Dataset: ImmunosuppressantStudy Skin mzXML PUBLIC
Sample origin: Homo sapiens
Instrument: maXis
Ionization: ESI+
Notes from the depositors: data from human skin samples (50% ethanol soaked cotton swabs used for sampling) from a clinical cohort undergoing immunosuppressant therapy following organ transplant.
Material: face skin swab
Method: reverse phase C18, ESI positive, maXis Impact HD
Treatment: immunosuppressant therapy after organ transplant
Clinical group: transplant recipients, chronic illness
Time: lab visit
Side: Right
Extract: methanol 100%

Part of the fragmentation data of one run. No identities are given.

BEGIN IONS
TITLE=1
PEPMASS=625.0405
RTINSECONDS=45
287.947 2
290.930 2
331.954 3
393.972 4
413.976 4
415.974 3
455.988 5
457.984 2
475.993 6
477.989 10
540.005 15
541.007 5
558.013 5
559.018 2
622.029 100
623.031 31
END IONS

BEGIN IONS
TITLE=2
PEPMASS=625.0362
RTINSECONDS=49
245.938 2
289.946 3
351.959 3
393.970 6
413.977 4
415.972 3
455.987 4
475.992 4
477.988 7
540.006 17
541.009 4
558.016 7
622.029 100
623.030 36
END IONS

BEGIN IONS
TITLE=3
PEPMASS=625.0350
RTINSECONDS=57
289.942 3
331.955 3
351.959 3
373.964 2
393.971 6
413.976 3
415.972 3
455.986 3
457.984 3
475.994 4
477.990 8
540.007 18
541.008 6
558.015 7
622.028 100
623.032 38
END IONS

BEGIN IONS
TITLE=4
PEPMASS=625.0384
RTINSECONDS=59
289.944 2
290.928 2
331.953 3
351.960 2
393.970 6
413.975 3
415.970 3
455.984 4
457.985 2
475.994 3
477.989 8
478.990 2
540.005 20
541.008 4
558.015 9
622.029 100
623.031 35
END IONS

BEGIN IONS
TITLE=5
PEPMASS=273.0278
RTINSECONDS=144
80.048 10
91.970 5
92.049 53
93.050 12
93.068 6
108.009 7
108.044 100
108.097 8
109.048 28
110.059 10
116.012 6
116.026 9
136.080 6
156.012 35
157.014 5
158.016 4
159.081 8
184.079 5
208.128 6
230.143 6
END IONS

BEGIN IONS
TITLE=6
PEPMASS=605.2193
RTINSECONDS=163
120.079 3
144.986 3
167.069 2
185.096 5
189.053 3
190.095 3
219.103 3
220.101 3
221.109 3
249.111 9
250.116 6
251.121 5
252.129 3
271.102 3
275.097 4
279.137 3
295.132 3
303.074 3
305.142 4
310.128 3
311.058 3
321.129 4
323.145 5
337.167 3
359.117 3
372.212 3
380.017 3
380.118 3
387.178 3
389.128 3
397.123 6
415.139 3
471.133 3
590.199 4
603.207 4
605.219 100
END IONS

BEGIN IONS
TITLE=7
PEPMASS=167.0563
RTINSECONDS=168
115.003 54
133.012 100
134.014 19
134.976 20
134.996 22
151.024 70
152.023 17
153.034 19
156.998 18
END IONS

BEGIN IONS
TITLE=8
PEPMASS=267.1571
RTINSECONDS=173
91.056 9
97.066 6
99.040 6
103.055 5
109.067 4
117.066 12
128.062 9
129.072 5
131.087 11
133.110 8
137.029 5
139.077 7
141.068 8
147.077 4
157.067 6
159.077 20
169.070 5
171.078 5
172.050 5
174.099 5
175.067 6
175.109 7
187.072 4
188.974 9
190.092 8
192.077 6
193.089 5
203.069 8
204.079 4
205.082 6
206.099 7
246.042 7
249.146 13
250.136 5
265.139 4
267.157 100
END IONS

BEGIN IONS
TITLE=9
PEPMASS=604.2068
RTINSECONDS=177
133.083 34
137.064 41
149.093 43
151.021 36
170.999 39
185.041 47
196.072 38
199.067 33
210.159 36
217.087 38
246.077 34
250.120 31
251.137 46
267.158 67
305.140 23
319.052 30
341.051 43
353.199 33
363.141 28
363.178 36
381.093 23
390.115 34
393.201 39
427.144 28
428.199 34
440.150 60
441.154 84
442.161 29
519.695 43
547.208 34
604.203 100
END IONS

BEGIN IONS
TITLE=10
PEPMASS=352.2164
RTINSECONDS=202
97.031 33
133.109 29
145.099 37
174.977 27
189.089 25
197.111 28
198.135 23
230.016 26
235.095 61
238.101 26
269.217 25
275.127 33
277.101 18
293.175 40
294.178 18
333.205 28
334.170 23
334.213 21
352.216 100
END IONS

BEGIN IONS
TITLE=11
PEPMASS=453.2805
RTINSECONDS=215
95.048 8
97.029 6
125.055 7
145.098 7
148.115 8
149.079 8
151.067 7
175.120 7
176.033 6
181.058 6
185.033 9
187.147 8
193.077 6
201.058 8
218.096 8
221.119 6
253.095 7
259.131 7
273.922 8
277.043 6
293.871 7
309.137 6
311.138 8
331.131 8
335.157 10
389.234 6
393.228 8
423.231 7
433.254 10
434.221 7
434.255 5
435.273 14
436.052 8
436.270 6
451.264 65
453.284 100
END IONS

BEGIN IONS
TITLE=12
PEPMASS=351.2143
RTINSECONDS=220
105.066 7
133.102 7
149.096 5
167.074 8
173.133 7
175.112 8
191.099 7
197.134 5
207.107 7
208.090 5
239.985 8
294.151 7
331.182 8
333.207 4
349.198 15
351.214 100
END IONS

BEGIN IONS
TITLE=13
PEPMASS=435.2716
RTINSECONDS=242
93.070 9
102.045 7
133.024 8
149.098 9
165.049 9
167.069 14
172.944 8
181.048 9
186.075 9
191.081 8
204.080 11
207.101 9
208.074 11
209.111 7
231.089 9
232.104 7
233.080 7
245.054 10
245.109 8
246.064 7
251.122 18
265.093 8
293.175 7
319.150 8
321.157 7
334.157 10
339.196 8
362.153 9
374.236 7
402.144 8
417.265 9
418.223 11
419.276 15
420.274 9
433.253 12
435.271 100
END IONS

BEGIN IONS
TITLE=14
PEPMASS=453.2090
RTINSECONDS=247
87.044 7
112.086 6
119.047 8
121.100 8
125.091 7
149.110 7
150.099 6
152.092 6
159.127 7
165.059 7
167.107 11
195.109 7
207.078 8
208.071 12
209.077 10
209.121 7
231.059 9
235.133 7
251.125 9
261.105 8
263.081 8
282.084 7
285.018 7
287.025 7
291.164 8
299.165 6
303.120 6
315.122 10
335.155 8
336.183 6
393.224 11
394.235 6
398.180 6
433.251 17
451.267 28
453.210 100
END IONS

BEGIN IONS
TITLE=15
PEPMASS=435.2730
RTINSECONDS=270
81.076 5
105.109 5
109.097 5
113.087 5
121.103 5
125.095 4
149.042 5
152.075 4
180.075 5
181.121 6
191.063 6
207.101 8
227.125 4
231.116 5
245.137 4
257.145 5
290.128 5
291.200 6
392.254 5
400.162 5
417.265 9
418.264 7
433.247 11
435.271 100
END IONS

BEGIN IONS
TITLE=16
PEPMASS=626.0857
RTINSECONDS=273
122.104 4
133.084 8
137.062 4
269.931 7
272.948 8
281.182 5
293.137 8
310.272 5
331.955 7
333.957 4
381.160 5
387.147 5
393.947 7
393.981 8
413.976 7
414.973 5
415.248 4
415.976 5
416.975 6
436.239 5
455.038 5
455.980 7
475.997 7
478.994 5
479.221 4
541.012 16
542.014 9
559.007 8
561.016 5
609.997 4
622.029 19
622.653 5
622.812 4
623.030 100
624.035 46
624.359 5
END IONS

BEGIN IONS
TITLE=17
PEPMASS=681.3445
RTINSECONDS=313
52.079 9
111.045 11
123.061 12
146.101 8
157.044 8
171.138 18
189.117 11
195.145 9
201.163 9
211.095 13
217.086 9
245.131 13
254.159 9
267.124 22
268.123 9
273.169 12
292.133 9
309.164 10
316.281 14
361.423 9
415.228 9
423.206 9
428.323 9
435.271 12
437.220 15
471.204 10
493.234 17
494.250 11
496.294 10
519.246 10
553.331 10
648.311 9
679.319 15
679.406 17
679.465 30
681.342 100
END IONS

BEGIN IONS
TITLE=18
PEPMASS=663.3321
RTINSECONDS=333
74.944 7
107.086 9
123.043 7
135.120 7
137.122 9
139.077 8
139.095 9
167.035 8
184.074 9
195.067 10
211.090 9
223.166 7
226.115 7
227.127 16
227.164 8
249.109 16
263.115 8
280.224 8
281.141 8
293.205 8
315.145 8
353.160 9
372.031 8
417.247 8
419.206 7
437.215 17
445.257 11
449.296 10
453.249 11
457.246 7
475.230 37
476.232 11
619.432 9
622.032 12
661.396 8
663.337 100
END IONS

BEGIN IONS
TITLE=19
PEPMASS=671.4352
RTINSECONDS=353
125.096 57
128.113 71
134.110 78
140.088 55
151.114 59
153.128 62
183.067 62
189.122 57
219.133 57
231.173 59
242.286 60
247.757 57
249.151 57
267.182 60
275.201 95
287.059 67
289.202 78
295.210 62
297.147 60
311.223 78
331.198 55
336.221 60
355.255 57
382.171 69
387.224 67
399.171 100
407.298 83
417.269 62
443.207 95
452.349 55
466.305 69
468.220 60
497.320 78
653.416 83
668.390 74
669.427 76
END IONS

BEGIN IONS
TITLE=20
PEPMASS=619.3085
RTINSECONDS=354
168.008 6
186.964 4
204.975 5
247.930 4
248.917 5
288.934 4
289.942 6
290.930 5
291.934 5
292.920 5
309.954 5
311.946 9
329.958 6
331.953 14
333.951 6
336.952 4
353.953 8
373.961 7
391.982 6
393.971 24
394.975 7
395.969 6
411.984 7
413.980 11
414.969 8
415.975 20
455.985 25
457.982 4
475.993 18
477.990 28
478.972 5
540.005 100
541.004 10
558.015 29
559.016 7
619.310 41
END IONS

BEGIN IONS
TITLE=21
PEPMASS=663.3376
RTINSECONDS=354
83.084 8
119.084 7
121.064 6
123.041 8
133.095 7
142.936 6
151.123 7
161.100 7
175.114 7
186.103 7
189.135 13
191.156 7
193.118 9
203.140 8
205.121 8
207.098 7
257.151 7
257.189 7
261.097 7
279.122 12
281.171 8
285.149 7
299.164 8
309.189 7
351.105 8
352.135 7
376.199 7
397.219 7
421.271 7
447.268 9
541.303 13
543.383 8
561.374 9
661.323 9
661.385 8
663.334 100
END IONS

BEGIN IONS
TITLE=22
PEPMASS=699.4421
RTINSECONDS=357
83.024 7
97.099 6
124.121 6
141.085 6
143.104 6
168.144 6
169.194 8
205.054 6
208.125 7
209.136 11
227.131 16
231.137 6
235.093 6
237.149 6
269.194 6
270.126 6
283.175 7
303.191 6
331.230 8
351.205 7
353.207 7
357.210 7
378.144 7
405.229 6
407.185 7
412.254 6
427.252 6
491.334 11
511.055 6
539.787 7
605.421 13
696.439 8
697.259 7
697.328 15
697.431 14
699.442 100
END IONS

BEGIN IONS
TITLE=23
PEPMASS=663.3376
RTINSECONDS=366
89.060 9
109.101 9
111.120 11
123.079 9
124.086 9
133.085 8
161.138 9
167.066 9
168.177 9
169.121 9
188.101 9
192.113 10
203.134 9
207.135 9
226.166 8
249.141 9
259.170 9
267.064 8
297.274 8
309.280 9
310.268 9
333.211 9
336.118 8
339.251 8
358.072 9
382.155 8
393.311 9
440.291 11
441.299 14
460.244 8
521.139 11
543.397 16
544.398 8
660.384 9
661.372 9
663.333 100
END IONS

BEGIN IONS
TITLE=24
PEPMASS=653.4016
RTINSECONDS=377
89.054 9
93.068 13
109.100 10
127.117 9
147.104 11
155.143 13
170.050 9
181.081 13
184.072 13
208.174 9
211.147 9
231.122 9
237.119 10
247.118 9
255.233 18
270.162 9
277.159 13
279.235 9
321.193 9
322.155 9
362.176 10
405.213 12
407.227 15
432.305 9
433.324 8
450.301 15
463.171 9
465.295 10
503.073 9
591.305 9
600.922 11
610.381 10
649.355 9
651.363 9
651.430 10
653.402 100
END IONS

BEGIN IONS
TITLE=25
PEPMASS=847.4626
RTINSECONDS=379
133.090 4
184.069 4
187.111 4
190.043 4
205.048 4
227.125 5
228.129 6
229.131 3
243.112 4
245.138 4
268.175 4
297.023 4
309.237 4
329.217 4
335.217 4
349.171 4
353.216 4
365.218 3
369.286 5
377.316 3
389.285 4
402.180 4
419.214 3
432.723 4
434.228 4
447.171 4
463.299 4
484.370 4
485.358 6
585.315 4
591.227 9
685.416 3
751.520 4
808.001 3
845.511 4
847.463 100
END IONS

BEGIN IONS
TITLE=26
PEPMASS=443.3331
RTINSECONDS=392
95.087 4
101.072 4
132.088 4
135.120 4
179.109 4
182.068 4
197.141 3
227.068 5
254.180 4
261.045 4
265.130 3
276.165 3
287.184 2
309.279 6
323.297 3
324.294 5
393.141 3
441.322 5
443.335 100
END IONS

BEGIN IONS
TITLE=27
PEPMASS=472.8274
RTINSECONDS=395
94.066 62
111.118 56
112.081 57
117.093 49
125.059 57
129.089 56
133.086 100
151.110 36
169.985 52
199.143 49
201.106 56
223.142 59
227.197 52
239.150 52
255.187 62
259.127 71
289.167 57
309.195 52
309.265 64
333.187 61
337.141 52
338.232 61
377.223 39
471.239 51
END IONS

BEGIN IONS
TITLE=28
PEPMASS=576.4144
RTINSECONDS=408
91.052 5
107.085 9
119.090 6
154.130 5
155.138 6
159.117 6
183.064 7
189.114 6
217.147 4
226.951 6
233.158 6
235.130 8
249.109 6
265.216 6
268.161 6
277.139 5
283.272 6
291.122 6
307.197 5
315.191 5
344.180 5
391.188 5
391.221 5
413.373 3
417.300 5
437.392 5
461.330 5
486.300 5
573.307 5
573.375 7
576.416 100
END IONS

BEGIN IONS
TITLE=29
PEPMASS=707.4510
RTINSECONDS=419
131.094 8
133.086 9
137.090 9
152.087 9
177.110 18
179.107 8
188.093 9
204.228 10
210.124 9
213.113 9
217.088 9
227.124 13
246.148 11
282.194 9
283.262 100
287.218 9
333.199 12
375.199 12
377.214 14
415.239 15
425.302 9
433.071 9
437.212 22
477.352 13
486.287 12
491.765 9
519.295 9
519.335 18
520.327 9
523.284 9
531.331 9
657.438 10
704.447 12
705.378 25
705.421 30
707.445 35
END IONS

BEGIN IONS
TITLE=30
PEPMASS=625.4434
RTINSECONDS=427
107.088 3
127.115 3
133.086 7
157.098 3
187.149 4
188.005 3
203.142 4
206.973 3
215.145 3
241.157 4
265.178 3
267.175 3
269.938 3
287.949 3
290.930 3
297.130 3
311.293 12
311.949 3
393.970 5
413.974 3
415.972 3
419.325 7
420.328 3
437.345 6
455.992 7
457.986 4
475.994 8
477.993 8
540.006 19
541.008 8
558.017 4
559.017 3
608.424 3
622.029 100
623.032 41
625.437 3
END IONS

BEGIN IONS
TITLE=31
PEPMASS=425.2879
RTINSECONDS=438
97.103 3
195.103 4
203.178 4
213.122 4
229.177 4
255.153 4
324.328 5
325.324 5
333.171 4
339.167 4
345.282 4
369.129 3
423.296 3
425.287 100
END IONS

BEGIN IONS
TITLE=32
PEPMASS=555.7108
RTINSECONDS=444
89.060 52
97.099 11
102.069 18
133.086 100
135.090 14
144.076 15
177.111 42
178.114 13
221.140 15
233.110 15
283.174 24
333.184 25
375.204 12
377.215 32
378.217 13
385.258 12
393.208 12
421.238 27
427.303 14
429.273 14
435.224 12
552.300 14
END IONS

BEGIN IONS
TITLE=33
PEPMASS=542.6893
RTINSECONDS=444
89.057 33
97.104 25
133.088 79
166.089 36
175.098 36
177.111 90
199.093 24
221.137 37
259.112 30
283.178 41
289.161 50
331.170 29
333.188 67
377.217 100
378.222 22
419.229 46
421.238 35
457.313 26
463.254 28
525.284 37
END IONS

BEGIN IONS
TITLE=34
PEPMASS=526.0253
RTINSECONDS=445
89.060 56
117.093 31
133.085 100
134.086 28
135.093 24
177.114 51
199.098 30
240.154 27
283.178 28
309.196 33
333.190 89
334.188 26
375.198 30
377.215 48
378.215 27
385.255 26
420.229 28
421.241 47
481.260 41
482.267 26
485.346 33
END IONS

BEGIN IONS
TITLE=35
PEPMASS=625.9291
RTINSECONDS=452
89.060 55
117.091 22
133.086 86
134.091 11
144.078 15
166.091 16
175.099 15
177.113 100
188.102 19
221.139 49
283.175 31
289.162 21
331.172 12
333.188 57
377.215 46
419.225 24
421.236 33
435.220 12
457.310 14
507.272 18
569.312 16
613.339 13
622.027 16
623.031 71
624.031 33
END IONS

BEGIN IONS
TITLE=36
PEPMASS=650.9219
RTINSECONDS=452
89.060 10
117.091 6
133.086 19
177.110 17
184.070 18
188.099 5
283.178 6
283.265 7
333.189 19
375.198 7
377.215 12
378.212 5
399.282 9
419.237 6
421.241 9
422.247 6
442.321 5
457.322 5
543.390 6
569.709 5
614.342 7
648.424 7
649.397 9
650.922 100
END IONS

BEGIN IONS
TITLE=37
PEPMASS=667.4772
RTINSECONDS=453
95.087 7
101.068 7
123.118 9
131.074 7
134.068 7
140.069 7
171.108 7
184.071 32
195.125 11
206.122 7
209.077 11
210.086 7
222.883 7
251.125 7
281.250 23
282.248 7
283.108 7
283.263 92
284.266 28
309.278 100
310.288 27
311.296 17
314.244 7
337.167 7
338.276 7
365.237 7
397.278 7
431.229 7
441.328 7
519.252 8
584.381 8
606.390 10
647.426 8
649.458 9
664.442 7
665.438 64
END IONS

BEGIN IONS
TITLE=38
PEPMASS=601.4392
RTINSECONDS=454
87.041 17
89.060 58
131.070 11
133.058 10
133.086 100
134.089 12
177.113 73
199.096 13
199.123 11
221.137 31
283.173 17
289.163 16
301.210 27
309.192 10
333.189 40
375.205 11
377.213 25
419.229 13
421.237 13
425.341 13
427.305 9
441.321 14
455.341 12
463.254 20
471.333 9
501.338 12
529.406 9
569.316 20
END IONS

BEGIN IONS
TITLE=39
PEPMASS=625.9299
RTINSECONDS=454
89.058 7
102.065 7
109.099 7
121.102 6
129.073 7
133.086 19
140.066 7
146.091 6
177.114 19
183.096 6
189.113 8
207.003 6
207.138 6
211.096 7
239.179 8
283.175 7
295.200 8
311.294 13
312.302 6
333.190 8
351.224 7
367.222 6
375.199 6
414.970 11
437.214 7
438.224 8
457.989 7
477.990 8
499.354 7
541.012 14
622.026 21
623.029 100
623.395 10
623.441 11
624.026 27
624.427 12
END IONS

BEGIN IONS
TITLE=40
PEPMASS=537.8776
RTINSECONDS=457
89.060 74
102.067 12
131.072 12
133.086 100
177.113 58
199.093 11
221.140 15
261.133 16
270.290 11
282.284 14
283.177 21
333.189 37
334.194 14
371.241 15
375.200 17
377.213 34
378.220 13
399.273 11
419.225 23
421.237 28
441.320 11
457.315 15
507.271 11
525.289 28
535.364 13
END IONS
